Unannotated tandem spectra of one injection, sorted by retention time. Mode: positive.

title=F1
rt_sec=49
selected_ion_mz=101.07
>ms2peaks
54.917:8.0%
55.955:8.6%
57.962:10.8%
58.992:85.3%
72.088:5.4%
73.083:18.7%
73.921:26.5%
82.897:100.0%
83.964:29.9%
86.113:5.0%

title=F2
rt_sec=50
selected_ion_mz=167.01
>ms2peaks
107.094:6.1%
110.949:89.6%
121.093:5.7%
122.158:4.9%
122.974:8.2%
124.013:7.9%
124.967:100.0%
125.918:78.3%
139.023:17.7%
140.018:21.6%
148.953:40.3%
150.054:26.1%
167.007:27.0%

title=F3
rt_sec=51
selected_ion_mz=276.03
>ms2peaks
106.973:7.6%
172.064:7.8%
174.210:22.7%
183.806:8.7%
189.966:10.2%
191.211:11.5%
204.092:25.7%
205.116:9.6%
216.978:10.2%
217.912:16.1%
230.158:15.1%
231.802:11.5%
244.061:11.8%
246.224:10.6%
257.306:12.3%
258.068:100.0%
259.014:30.9%
260.895:9.1%

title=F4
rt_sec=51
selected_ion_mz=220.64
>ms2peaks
111.101:15.1%
133.962:10.5%
150.160:8.6%
152.109:11.0%
161.023:16.6%
162.029:11.7%
173.948:9.7%
175.040:27.7%
177.060:20.5%
178.071:31.7%
178.961:62.8%
185.149:7.0%
189.033:10.0%
191.975:14.2%
193.026:44.6%
202.091:51.0%
202.942:100.0%
204.030:11.5%

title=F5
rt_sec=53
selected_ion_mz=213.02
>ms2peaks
95.066:7.1%
124.938:6.4%
135.006:12.5%
139.032:8.9%
152.936:9.9%
154.075:10.1%
166.878:23.2%
168.130:5.5%
169.122:9.4%
170.152:7.4%
171.056:11.3%
171.889:5.1%
177.161:25.4%
181.047:8.7%
184.064:16.9%
185.132:15.3%
194.206:8.7%
195.113:100.0%

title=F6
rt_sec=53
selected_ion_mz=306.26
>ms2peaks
145.147:11.7%
153.078:8.0%
164.125:6.3%
200.160:5.6%
211.141:8.5%
216.884:6.5%
261.035:16.7%
262.194:16.5%
263.122:9.2%
264.186:11.0%
264.968:15.5%
266.236:7.5%
269.320:5.6%
275.097:5.5%
278.061:5.0%
282.917:7.5%
288.077:50.2%
289.011:100.0%

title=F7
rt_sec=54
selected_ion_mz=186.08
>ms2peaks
125.929:28.3%
126.999:8.0%
137.965:8.2%
140.083:12.2%
142.055:5.9%
144.097:35.9%
150.007:8.5%
156.067:8.1%
168.022:100.0%
169.177:5.2%

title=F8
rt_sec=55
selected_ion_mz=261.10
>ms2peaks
156.076:5.0%
189.100:4.2%
200.956:20.4%
215.104:7.9%
217.123:9.0%
218.119:8.6%
219.033:100.0%
219.965:14.7%
230.888:6.1%
233.209:16.7%
242.185:4.3%
242.988:25.7%
244.001:11.8%

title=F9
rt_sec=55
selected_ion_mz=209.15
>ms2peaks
133.134:5.6%
135.155:5.9%
139.142:6.1%
147.077:8.7%
149.998:12.0%
163.171:43.6%
164.005:7.9%
164.993:7.7%
166.157:7.9%
166.899:26.8%
168.088:16.0%
173.106:10.9%
177.069:6.0%
180.940:25.1%
191.021:100.0%
191.963:6.2%
193.124:5.9%
194.086:7.6%

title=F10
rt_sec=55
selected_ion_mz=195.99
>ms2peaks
96.986:10.7%
106.989:6.8%
125.991:11.9%
136.027:12.2%
137.091:15.3%
149.010:19.3%
149.988:25.9%
151.006:15.1%
153.145:23.4%
154.057:54.5%
154.859:88.2%
161.208:16.9%
164.128:16.6%
167.092:11.7%
168.111:17.6%
177.106:26.4%
177.999:100.0%
179.073:32.8%

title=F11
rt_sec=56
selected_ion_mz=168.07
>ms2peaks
112.075:5.0%
121.931:4.9%
125.953:100.0%
126.948:4.8%
138.119:7.7%
140.019:8.6%
149.927:46.2%
151.046:8.9%
168.071:21.7%

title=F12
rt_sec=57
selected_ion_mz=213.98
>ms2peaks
113.933:6.9%
127.953:6.8%
138.023:4.8%
140.016:8.5%
154.038:6.4%
157.931:47.9%
167.134:4.9%
168.105:9.3%
171.110:6.7%
172.059:9.1%
172.998:100.0%
178.166:18.2%
182.185:9.2%
185.128:8.0%
185.971:13.1%
195.074:29.2%
196.097:69.4%
197.026:10.6%

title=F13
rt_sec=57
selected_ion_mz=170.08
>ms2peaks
98.021:8.1%
109.965:27.3%
111.051:10.7%
124.054:7.8%
125.115:5.7%
125.958:9.2%
127.036:5.1%
127.986:53.3%
129.090:5.8%
138.020:4.6%
142.080:12.9%
151.958:100.0%
152.979:19.7%

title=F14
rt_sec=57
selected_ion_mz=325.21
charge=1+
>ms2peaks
268.122:23.0%
269.105:100.0%
283.929:4.6%
297.135:4.2%
306.933:7.9%

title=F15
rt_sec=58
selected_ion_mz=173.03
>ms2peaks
130.126:9.4%
131.871:100.0%
149.862:6.9%
154.949:17.9%
155.991:4.4%

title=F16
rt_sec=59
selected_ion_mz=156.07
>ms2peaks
95.877:11.6%
97.052:4.5%
99.971:5.2%
109.959:23.9%
111.042:6.5%
112.013:6.5%
112.963:4.6%
113.909:100.0%
114.963:4.4%
126.090:4.8%
128.085:21.9%
137.986:82.9%
139.080:15.7%

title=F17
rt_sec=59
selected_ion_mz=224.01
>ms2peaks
134.966:5.8%
138.957:8.0%
148.993:11.7%
150.188:5.5%
150.981:6.5%
159.965:7.2%
162.952:33.9%
164.963:32.6%
178.015:19.4%
181.180:10.6%
182.085:12.3%
182.980:100.0%
196.102:14.5%
197.066:5.5%
203.974:7.4%
204.982:66.4%
206.057:69.5%
206.912:23.5%

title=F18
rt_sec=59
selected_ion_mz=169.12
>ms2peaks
96.972:4.6%
107.080:6.0%
108.937:14.2%
110.121:4.9%
110.939:43.8%
113.055:7.3%
123.092:25.6%
124.041:5.9%
124.945:6.4%
125.996:12.5%
126.960:52.9%
128.107:4.8%
133.077:7.7%
136.999:7.5%
141.014:16.9%
141.980:8.1%
150.991:100.0%
151.995:28.2%

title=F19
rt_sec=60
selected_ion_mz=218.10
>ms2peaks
109.129:4.9%
126.060:27.7%
137.999:9.1%
139.847:4.8%
155.955:10.5%
159.898:9.2%
168.055:100.0%
171.898:6.4%
175.968:48.4%
176.972:38.8%
182.061:4.7%
186.030:24.3%
190.163:13.9%
191.090:7.2%
199.992:68.0%
201.078:18.2%
201.964:4.7%
209.080:8.7%

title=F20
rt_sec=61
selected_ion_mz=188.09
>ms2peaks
100.076:6.4%
110.094:5.3%
111.001:5.6%
113.915:7.4%
125.978:42.5%
128.168:12.8%
130.038:7.5%
138.143:5.4%
140.036:5.3%
142.058:20.9%
146.049:28.6%
146.882:8.3%
152.086:6.1%
156.110:4.6%
160.116:18.7%
170.054:100.0%
171.007:19.5%
173.137:4.2%

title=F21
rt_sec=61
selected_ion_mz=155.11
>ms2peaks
71.025:5.4%
73.031:6.7%
81.028:5.6%
84.990:9.9%
95.027:20.1%
96.038:5.3%
97.001:6.3%
98.884:12.7%
109.131:71.5%
111.124:16.8%
112.116:6.4%
112.997:28.0%
113.890:81.8%
123.071:9.2%
127.135:21.9%
134.132:6.2%
136.997:100.0%
138.135:24.2%

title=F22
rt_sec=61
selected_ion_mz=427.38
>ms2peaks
151.032:9.4%
264.947:16.5%
268.954:100.0%
287.127:29.8%
308.000:4.3%
311.168:10.9%
363.358:9.6%
408.204:10.3%
409.223:28.6%

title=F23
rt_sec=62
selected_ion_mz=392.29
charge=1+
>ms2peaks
148.995:100.0%
150.060:99.1%
168.140:66.7%
274.965:16.2%
280.114:69.7%
284.049:31.4%
286.282:47.5%
333.083:4.8%
346.027:60.3%
350.712:55.4%
363.970:46.7%
374.265:60.6%

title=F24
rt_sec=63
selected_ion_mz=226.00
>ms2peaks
92.971:8.8%
111.121:9.0%
152.024:11.6%
164.881:17.5%
166.032:8.4%
167.114:9.6%
180.150:22.2%
182.070:14.7%
184.196:9.8%
185.051:71.1%
194.095:11.7%
197.085:20.8%
198.057:22.0%
203.008:7.8%
207.062:28.1%
208.116:100.0%
209.167:9.9%
211.137:10.8%

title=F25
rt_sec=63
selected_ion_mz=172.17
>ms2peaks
71.956:6.8%
88.025:10.2%
89.004:12.5%
90.061:18.0%
100.015:4.2%
111.927:21.6%
113.041:8.3%
115.942:42.3%
125.968:20.3%
128.140:10.0%
129.025:7.5%
130.045:62.3%
130.847:19.9%
135.884:12.6%
144.139:25.3%
145.082:7.9%
154.068:100.0%
154.942:25.9%

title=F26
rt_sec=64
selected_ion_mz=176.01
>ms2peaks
89.046:9.6%
108.997:4.5%
116.018:6.7%
116.995:6.0%
129.878:21.0%
132.985:5.0%
134.013:17.7%
134.898:16.1%
143.994:10.7%
148.177:12.7%
148.966:9.0%
157.935:100.0%
159.024:19.5%

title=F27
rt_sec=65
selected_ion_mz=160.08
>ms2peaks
71.952:16.8%
73.984:6.1%
87.958:4.8%
100.093:20.7%
103.954:7.1%
113.996:19.9%
116.096:12.2%
117.949:13.7%
118.945:18.6%
132.065:14.8%
142.047:100.0%
142.965:12.6%

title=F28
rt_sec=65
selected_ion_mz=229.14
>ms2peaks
128.914:20.7%
146.938:19.1%
169.951:4.0%
182.945:6.1%
188.000:12.5%
192.987:10.5%
210.992:100.0%
212.114:5.9%

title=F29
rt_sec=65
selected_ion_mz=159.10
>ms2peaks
60.976:4.6%
80.914:6.9%
82.908:5.8%
86.056:5.1%
98.974:18.2%
102.017:12.6%
103.007:12.7%
112.989:22.2%
114.880:7.4%
116.030:14.4%
116.882:22.0%
117.894:22.4%
122.944:12.5%
126.943:21.3%
131.950:8.7%
140.983:100.0%
142.050:5.9%

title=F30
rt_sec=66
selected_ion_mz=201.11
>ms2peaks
111.039:9.7%
128.943:45.7%
141.140:9.9%
154.825:19.6%
158.927:5.6%
159.831:20.6%
165.080:6.5%
173.067:11.4%
182.973:100.0%

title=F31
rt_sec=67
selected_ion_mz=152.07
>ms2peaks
109.962:28.1%
110.929:100.0%
128.898:4.4%
134.052:7.3%

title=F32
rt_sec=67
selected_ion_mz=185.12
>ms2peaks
96.853:4.9%
125.128:11.4%
138.912:29.3%
140.975:16.1%
142.891:9.7%
143.950:39.0%
149.092:29.8%
153.086:5.5%
156.944:7.4%
167.039:100.0%
168.069:8.9%
172.953:5.6%

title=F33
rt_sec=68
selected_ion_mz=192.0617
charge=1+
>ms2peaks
118.960:15.2%
146.022:5.4%
149.859:18.1%
150.892:100.0%
156.062:13.2%
163.985:15.7%
173.969:10.2%
180.153:4.6%

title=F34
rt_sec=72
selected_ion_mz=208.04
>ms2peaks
148.128:5.5%
150.146:7.5%
164.012:14.6%
164.857:6.2%
166.120:21.4%
167.092:100.0%
171.851:7.1%
180.062:17.7%
186.990:25.1%
188.971:6.1%
190.050:88.1%
191.136:17.2%
195.847:4.2%
198.991:6.8%
204.027:4.7%

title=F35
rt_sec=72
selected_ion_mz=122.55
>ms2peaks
81.886:96.5%
95.027:10.6%
99.998:6.1%
103.959:100.0%
105.041:4.4%
110.925:9.4%

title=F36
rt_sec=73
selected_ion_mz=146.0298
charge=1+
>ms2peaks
74.105:13.0%
101.987:8.6%
103.935:81.6%
104.983:89.6%
118.045:13.0%
122.031:6.3%
122.873:9.1%
124.923:100.0%
126.059:4.7%
128.120:41.1%
129.068:46.4%
133.975:50.8%
143.063:14.7%

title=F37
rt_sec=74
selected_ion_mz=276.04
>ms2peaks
231.963:4.9%
232.991:9.5%
234.016:5.0%
234.920:100.0%
252.802:15.6%
254.732:6.6%
257.073:8.1%
258.019:43.1%
259.143:4.1%

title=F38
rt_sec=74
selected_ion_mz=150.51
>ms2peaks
109.901:100.0%
127.876:4.4%
131.860:11.5%

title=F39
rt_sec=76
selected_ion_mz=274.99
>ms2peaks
183.105:4.5%
206.840:100.0%
215.199:4.5%
229.059:14.3%
231.119:5.9%
233.805:38.0%
240.202:6.9%
247.066:6.7%
256.147:7.9%
256.979:18.8%

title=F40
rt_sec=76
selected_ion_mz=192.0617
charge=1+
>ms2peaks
124.943:4.2%
146.947:5.8%
150.961:12.5%
151.838:100.0%
164.970:9.7%
172.001:4.5%
174.937:26.5%

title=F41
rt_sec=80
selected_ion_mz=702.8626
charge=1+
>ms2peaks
430.772:38.1%
566.605:100.0%
634.603:37.5%

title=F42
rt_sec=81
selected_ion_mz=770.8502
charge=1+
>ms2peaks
362.705:4.5%
430.808:14.0%
498.687:31.3%
566.650:29.7%
634.555:100.0%
702.552:86.5%

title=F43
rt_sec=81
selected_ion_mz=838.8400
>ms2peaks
430.771:8.6%
566.670:26.1%
634.574:16.2%
702.565:100.0%
770.550:41.8%

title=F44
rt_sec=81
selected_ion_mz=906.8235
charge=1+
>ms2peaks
430.672:4.5%
498.697:7.6%
566.633:8.5%
634.673:33.0%
702.566:45.9%
770.568:100.0%
838.451:45.6%
872.638:4.5%

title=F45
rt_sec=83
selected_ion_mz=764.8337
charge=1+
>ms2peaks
424.728:5.4%
492.666:22.3%
560.636:16.7%
628.584:100.0%
696.534:49.3%

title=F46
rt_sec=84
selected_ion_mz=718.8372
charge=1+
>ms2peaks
446.796:40.7%
514.710:12.0%
566.664:4.8%
582.671:100.0%
634.608:5.8%
650.525:38.8%

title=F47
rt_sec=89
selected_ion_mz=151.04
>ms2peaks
87.979:4.5%
88.914:8.5%
113.974:11.7%
123.005:8.3%
127.936:50.6%
132.006:78.3%
133.000:33.3%
134.016:5.8%
139.147:100.0%
142.122:5.3%

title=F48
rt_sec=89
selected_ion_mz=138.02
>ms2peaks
55.910:6.4%
59.029:6.7%
68.932:10.7%
92.021:15.8%
94.964:22.3%
96.975:41.1%
99.952:5.6%
109.034:6.1%
110.063:55.1%
116.003:9.5%
116.845:19.8%
119.891:100.0%
121.092:31.8%
125.870:16.9%

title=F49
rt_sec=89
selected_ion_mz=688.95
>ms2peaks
509.142:48.5%
527.247:51.6%
556.631:20.4%
569.398:34.7%
598.506:10.7%
599.400:44.1%
627.262:19.3%
629.171:78.4%
642.386:14.9%
643.100:50.6%
646.723:17.0%
653.295:14.2%
658.351:28.8%
660.692:14.8%
670.323:100.0%
670.826:78.6%
671.833:28.6%
677.368:22.2%

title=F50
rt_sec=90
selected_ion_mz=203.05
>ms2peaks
69.950:4.1%
99.998:4.0%
101.073:5.2%
116.156:6.0%
132.126:9.4%
143.082:16.9%
144.054:5.0%
154.880:4.3%
157.050:8.5%
159.085:8.3%
161.942:10.9%
167.030:7.3%
172.129:9.6%
175.016:28.3%
182.191:19.7%
182.830:6.0%
185.144:100.0%
186.112:10.2%

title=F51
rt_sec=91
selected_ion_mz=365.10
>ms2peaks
185.005:12.3%
203.133:40.2%
245.093:17.5%
274.175:4.6%
275.155:22.4%
305.164:66.7%
319.086:4.5%
346.182:9.1%
347.090:100.0%
348.084:11.9%
356.391:11.5%

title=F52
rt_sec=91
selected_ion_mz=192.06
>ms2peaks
86.892:4.5%
118.009:15.5%
118.996:11.3%
128.017:5.6%
129.973:7.8%
132.057:5.2%
142.059:5.1%
143.131:4.7%
146.999:8.7%
150.000:8.6%
151.005:17.2%
155.983:8.3%
159.854:6.1%
161.857:9.0%
164.141:10.2%
173.995:100.0%
174.865:10.1%
183.006:56.4%

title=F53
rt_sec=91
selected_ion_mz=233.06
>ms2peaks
132.066:7.3%
142.866:36.0%
169.135:4.0%
173.222:12.7%
187.137:9.3%
188.027:12.8%
190.201:9.7%
191.068:13.6%
191.963:4.0%
197.156:12.7%
198.195:8.9%
203.204:9.5%
205.190:15.2%
215.170:100.0%
216.019:15.3%
225.216:8.0%

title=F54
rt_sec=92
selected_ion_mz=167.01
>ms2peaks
111.051:13.2%
124.997:12.9%
125.845:100.0%
139.127:5.7%
149.027:8.0%

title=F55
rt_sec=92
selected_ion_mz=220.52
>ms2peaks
90.942:11.2%
159.892:14.0%
161.070:13.1%
174.056:11.1%
175.078:17.7%
177.023:15.2%
178.076:9.6%
179.081:11.7%
185.148:9.9%
187.933:11.3%
192.036:17.1%
193.232:11.7%
197.132:10.8%
199.977:27.7%
202.080:100.0%
202.960:58.6%
211.267:57.0%
212.147:16.8%

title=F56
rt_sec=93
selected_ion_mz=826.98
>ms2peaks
587.484:28.4%
604.338:42.4%
655.296:25.1%
661.776:32.9%
706.813:49.2%
723.161:40.8%
727.411:28.1%
747.337:36.0%
756.369:36.4%
767.452:52.1%
770.272:37.6%
778.377:24.7%
780.319:24.9%
782.939:64.5%
787.095:71.0%
807.937:25.8%
808.703:100.0%
809.491:56.3%

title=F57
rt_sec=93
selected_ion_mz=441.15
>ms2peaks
335.177:13.5%
350.726:75.2%
365.443:19.8%
370.434:19.5%
380.654:24.6%
390.460:24.2%
391.438:13.5%
394.910:27.9%
397.154:23.6%
401.147:13.5%
409.457:27.1%
422.300:64.7%
423.067:100.0%
424.203:39.2%
430.942:29.8%
432.173:66.6%
432.750:43.1%
434.436:13.4%

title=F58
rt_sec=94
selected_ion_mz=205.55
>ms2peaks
126.105:6.2%
131.982:5.3%
146.005:6.8%
159.163:10.7%
160.026:9.5%
161.123:10.8%
163.081:17.2%
164.072:7.8%
169.164:12.5%
173.016:6.2%
176.121:6.0%
176.986:20.2%
178.046:20.4%
184.939:100.0%
186.939:74.2%
188.003:50.1%
188.972:7.6%
196.083:30.7%

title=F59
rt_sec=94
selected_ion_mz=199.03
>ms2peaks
80.900:8.4%
82.913:12.3%
94.911:8.2%
96.889:8.9%
106.964:6.7%
109.951:6.1%
110.921:8.0%
120.949:11.2%
152.978:6.8%
154.061:6.0%
157.950:100.0%
162.869:6.7%
164.108:6.8%
168.846:12.1%
171.032:11.5%
177.910:11.4%
181.014:47.1%
189.945:87.2%

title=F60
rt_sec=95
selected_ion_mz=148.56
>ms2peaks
87.911:8.8%
102.023:23.7%
128.032:19.7%
130.011:100.0%
131.061:10.9%
139.040:24.5%

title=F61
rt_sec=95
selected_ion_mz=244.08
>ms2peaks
148.020:5.7%
208.080:5.1%
226.063:100.0%
226.945:4.8%
235.155:11.6%

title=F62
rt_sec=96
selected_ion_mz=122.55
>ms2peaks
81.026:26.9%
95.031:33.3%
102.031:43.9%
103.890:100.0%

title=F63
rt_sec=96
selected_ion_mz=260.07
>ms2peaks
170.045:6.3%
184.967:100.0%
241.098:7.0%
242.008:18.0%
243.207:4.3%
250.304:7.4%
251.095:21.4%

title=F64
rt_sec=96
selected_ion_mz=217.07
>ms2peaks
126.949:8.5%
143.038:9.9%
155.189:12.4%
157.080:19.6%
162.971:7.2%
171.102:22.1%
172.064:7.7%
173.118:16.6%
175.000:11.7%
176.008:13.4%
181.103:13.3%
185.028:10.5%
186.139:10.5%
188.946:21.8%
196.234:13.1%
198.072:8.2%
199.148:100.0%
200.094:15.3%

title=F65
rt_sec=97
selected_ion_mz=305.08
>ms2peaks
172.947:41.7%
207.167:4.9%
214.126:12.5%
215.040:33.4%
244.157:5.1%
245.057:32.7%
258.974:6.8%
259.816:7.8%
261.246:7.4%
264.139:5.1%
268.072:6.0%
269.218:7.5%
274.988:8.7%
286.136:17.4%
287.022:100.0%
287.871:4.8%
296.062:24.2%
297.186:5.7%

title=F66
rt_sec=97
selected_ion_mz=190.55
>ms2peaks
144.863:15.5%
146.052:10.2%
148.052:4.9%
148.902:17.6%
149.862:26.4%
153.995:6.2%
159.978:6.5%
161.040:14.2%
162.140:9.8%
163.104:16.0%
165.815:5.4%
167.139:7.8%
169.901:100.0%
172.009:66.9%
173.013:28.8%
174.040:6.0%
181.019:21.9%
181.879:7.0%

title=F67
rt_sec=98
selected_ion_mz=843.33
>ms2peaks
496.133:21.9%
590.824:24.2%
611.032:27.2%
660.447:28.2%
686.816:21.2%
698.333:29.0%
700.192:25.4%
725.644:37.1%
745.993:22.4%
769.674:30.5%
781.339:27.9%
787.406:28.4%
794.661:24.8%
799.197:27.0%
802.402:32.6%
806.823:47.0%
824.367:30.8%
825.149:100.0%

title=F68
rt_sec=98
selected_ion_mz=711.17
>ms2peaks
484.065:20.3%
497.168:21.2%
512.042:46.7%
521.197:49.7%
565.145:22.1%
565.850:32.9%
576.340:20.4%
593.547:17.1%
619.329:25.0%
622.397:19.2%
629.784:32.1%
665.029:36.9%
666.231:26.8%
667.339:23.6%
692.117:36.7%
692.849:24.8%
693.395:100.0%
701.510:57.0%

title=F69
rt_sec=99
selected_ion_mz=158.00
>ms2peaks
101.962:7.0%
106.855:26.8%
116.840:100.0%
139.997:11.7%
146.182:10.6%

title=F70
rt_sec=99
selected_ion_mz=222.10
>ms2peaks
129.899:4.7%
147.924:13.7%
185.903:6.3%
204.040:100.0%
205.780:4.1%
212.903:20.6%

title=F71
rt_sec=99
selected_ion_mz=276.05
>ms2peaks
186.111:5.8%
214.100:6.8%
215.100:10.5%
216.079:11.5%
217.166:5.7%
232.041:6.5%
234.112:8.9%
234.997:21.1%
239.225:6.9%
240.125:5.8%
241.162:8.4%
244.872:8.4%
246.161:6.5%
253.206:6.6%
257.170:36.6%
258.117:100.0%
259.053:16.8%
267.244:24.2%

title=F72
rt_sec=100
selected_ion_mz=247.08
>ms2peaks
148.041:9.4%
157.024:60.1%
186.994:17.2%
201.001:7.1%
201.916:7.1%
203.126:8.9%
205.128:7.5%
210.032:11.4%
211.081:7.0%
215.192:7.5%
217.032:38.4%
219.057:11.4%
225.792:7.6%
228.145:8.5%
229.101:100.0%
230.105:8.0%
234.797:8.6%
237.779:17.2%

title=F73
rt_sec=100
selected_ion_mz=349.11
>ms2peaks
173.075:8.2%
186.882:6.9%
194.119:6.0%
202.950:24.5%
216.887:8.2%
245.051:16.1%
259.159:26.8%
289.171:37.9%
291.177:5.9%
303.095:21.5%
305.377:8.7%
307.855:9.2%
313.187:8.0%
315.038:6.8%
330.119:17.5%
331.134:100.0%
332.151:19.3%
340.809:16.2%

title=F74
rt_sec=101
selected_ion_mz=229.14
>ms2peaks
128.995:15.0%
146.866:23.9%
169.106:7.4%
169.997:5.1%
183.011:4.9%
185.070:6.1%
193.121:10.3%
199.054:4.6%
210.944:100.0%
211.974:6.6%

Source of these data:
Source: Ircinia campana
Mass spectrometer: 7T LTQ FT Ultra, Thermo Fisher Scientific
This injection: treatment: inhalant reef water; method: reverse phase LC, positive ESI, FT-ICR; setting: near-shore hard bottom reef; material: seawater dissolved organic matter extract
Project: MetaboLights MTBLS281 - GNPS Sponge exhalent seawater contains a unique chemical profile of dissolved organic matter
